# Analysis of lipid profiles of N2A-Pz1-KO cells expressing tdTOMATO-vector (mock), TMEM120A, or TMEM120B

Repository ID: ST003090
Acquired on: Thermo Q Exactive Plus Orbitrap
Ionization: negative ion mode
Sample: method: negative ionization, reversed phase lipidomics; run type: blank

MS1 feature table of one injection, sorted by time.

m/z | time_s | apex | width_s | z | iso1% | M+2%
363.985 | 1280 | 2.0e4 | 27 | - | - | -
484.953 | 1280 | 2.0e4 | 19 | - | - | -
532.248 | 1280 | 2.0e4 | 8 | - | - | -
303.145 | 1280 | 1.9e4 | 13 | - | - | -
269.088 | 1280 | 2.8e4 | 43 | - | - | -
266.026 | 1280 | 2.4e4 | 6 | - | - | -
426.889 | 1280 | 2.3e4 | 29 | - | - | -
485.005 | 1280 | 2.3e4 | 13 | - | - | -
407.007 | 1281 | 2.7e4 | 26 | - | - | -
285.083 | 1281 | 2.6e4 | 67 | - | - | -
366.033 | 1281 | 2.2e4 | 11 | - | - | -
370.928 | 1281 | 1.9e4 | 5 | - | - | -
328.979 | 1281 | 2.4e4 | 5 | - | - | -
379.156 | 1282 | 5.9e4 | 145 | - | - | -
289.014 | 1282 | 2.7e4 | 55 | - | - | -
426.001 | 1282 | 1.9e4 | 7 | - | - | -
241.108 | 1283 | 3.6e4 | 34 | - | - | -
264.161 | 1283 | 2.2e4 | 50 | - | - | -
290.029 | 1283 | 2.0e4 | 2 | - | - | -
239.096 | 1283 | 6.4e4 | 35 | - | - | -
503.206 | 1283 | 2.6e4 | 18 | - | - | -
488.383 | 1283 | 2.0e4 | 13 | - | - | -
455.995 | 1283 | 2.0e4 | 5 | - | - | -
439.379 | 1283 | 1.9e4 | 6 | - | - | -
502.246 | 1283 | 1.9e4 | 6 | - | - | -
286.003 | 1284 | 4.8e4 | 47 | - | - | -
327.191 | 1284 | 2.4e4 | 11 | - | - | -
341.270 | 1284 | 2.0e4 | 13 | - | - | -
397.245 | 1284 | 3.1e4 | 90 | - | - | -
608.991 | 1284 | 2.3e4 | 23 | - | - | -
373.275 | 1284 | 2.3e4 | 50 | - | - | -
645.261 | 1284 | 1.9e4 | 6 | - | - | -
320.842 | 1284 | 1.9e4 | 8 | - | - | -
239.129 | 1285 | 6.3e4 | 6 | - | - | -
348.019 | 1285 | 3.3e4 | 24 | - | - | -
317.867 | 1285 | 2.2e4 | 3 | - | - | -
487.928 | 1285 | 2.2e4 | 15 | - | - | -
454.991 | 1286 | 4.7e4 | 21 | - | - | -
387.004 | 1286 | 2.3e4 | 7 | - | - | -
309.205 | 1286 | 2.2e4 | 32 | - | - | -
438.001 | 1286 | 2.1e4 | 4 | - | - | -
314.060 | 1286 | 2.2e4 | 49 | - | - | -
316.059 | 1286 | 2.0e4 | 12 | - | - | -
316.979 | 1286 | 2.0e4 | 7 | - | - | -
457.988 | 1287 | 2.5e4 | 38 | - | - | -
405.925 | 1287 | 2.1e4 | 19 | - | - | -
239.129 | 1287 | 7.8e4 | 3 | - | - | -
342.128 | 1287 | 2.1e4 | 9 | - | - | -
212.989 | 1287 | 2.1e4 | 10 | - | - | -
236.947 | 1287 | 1.9e4 | 8 | - | - | -
418.326 | 1288 | 2.3e4 | 59 | - | - | -
581.364 | 1288 | 2.2e4 | 11 | - | - | -
267.160 | 1288 | 2.7e4 | 4 | - | - | -
258.931 | 1289 | 2.4e4 | 28 | - | - | -
287.150 | 1289 | 2.3e4 | 3 | - | - | -
405.224 | 1289 | 2.3e4 | 4 | - | - | -
366.033 | 1289 | 2.1e4 | 4 | - | - | -
201.150 | 1289 | 2.1e4 | 21 | - | - | -
313.192 | 1289 | 2.0e4 | 8 | - | - | -
429.877 | 1289 | 2.3e4 | 36 | - | - | -
394.976 | 1289 | 2.0e4 | 11 | - | - | -
464.979 | 1289 | 2.0e4 | 7 | - | - | -
363.252 | 1290 | 4.6e4 | 20 | - | - | -
652.951 | 1290 | 2.8e4 | 104 | - | - | -
345.092 | 1290 | 2.3e4 | 8 | - | - | -
348.154 | 1290 | 2.2e4 | 11 | - | - | -
465.016 | 1290 | 2.0e4 | 28 | - | - | -
239.129 | 1290 | 6.5e4 | 5 | 1 | 22 | -
389.270 | 1290 | 2.5e4 | 40 | - | - | -
201.077 | 1290 | 2.2e4 | 39 | - | - | -
298.247 | 1290 | 1.9e4 | 5 | - | - | -
432.029 | 1291 | 5.5e4 | 65 | - | - | -
239.096 | 1291 | 5.1e4 | 3 | - | - | -
422.214 | 1291 | 4.7e4 | 21 | - | - | -
489.190 | 1291 | 3.4e4 | 31 | - | - | -
261.038 | 1291 | 2.2e4 | 4 | - | - | -
818.311 | 1291 | 2.1e4 | 5 | - | - | -
227.129 | 1291 | 1.9e4 | 23 | - | - | -
290.969 | 1291 | 2.5e4 | 30 | - | - | -
243.124 | 1291 | 2.4e4 | 43 | - | - | -
202.940 | 1291 | 2.3e4 | 11 | - | - | -
416.022 | 1291 | 2.1e4 | 16 | - | - | -
489.872 | 1291 | 2.0e4 | 15 | - | - | -
347.861 | 1291 | 2.0e4 | 5 | - | - | -
407.020 | 1291 | 1.9e4 | 10 | - | - | -
213.113 | 1292 | 2.9e4 | 41 | - | - | -
595.922 | 1292 | 2.7e4 | 33 | - | - | -
328.979 | 1292 | 2.4e4 | 38 | - | - | -
511.972 | 1292 | 2.3e4 | 4 | - | - | -
283.228 | 1292 | 2.0e4 | 9 | - | - | -
430.022 | 1292 | 2.0e4 | 4 | - | - | -
284.032 | 1292 | 4.0e4 | 11 | - | - | -
273.098 | 1292 | 2.4e4 | 20 | - | - | -
248.080 | 1292 | 2.3e4 | 13 | - | - | -
257.240 | 1293 | 7.5e4 | 3 | - | - | -
262.988 | 1293 | 6.0e4 | 37 | - | - | -
425.364 | 1293 | 2.3e4 | 18 | - | - | -
340.211 | 1294 | 4.6e4 | 11 | - | - | -
367.029 | 1294 | 3.1e4 | 7 | - | - | -
473.283 | 1294 | 2.8e4 | 15 | - | - | -
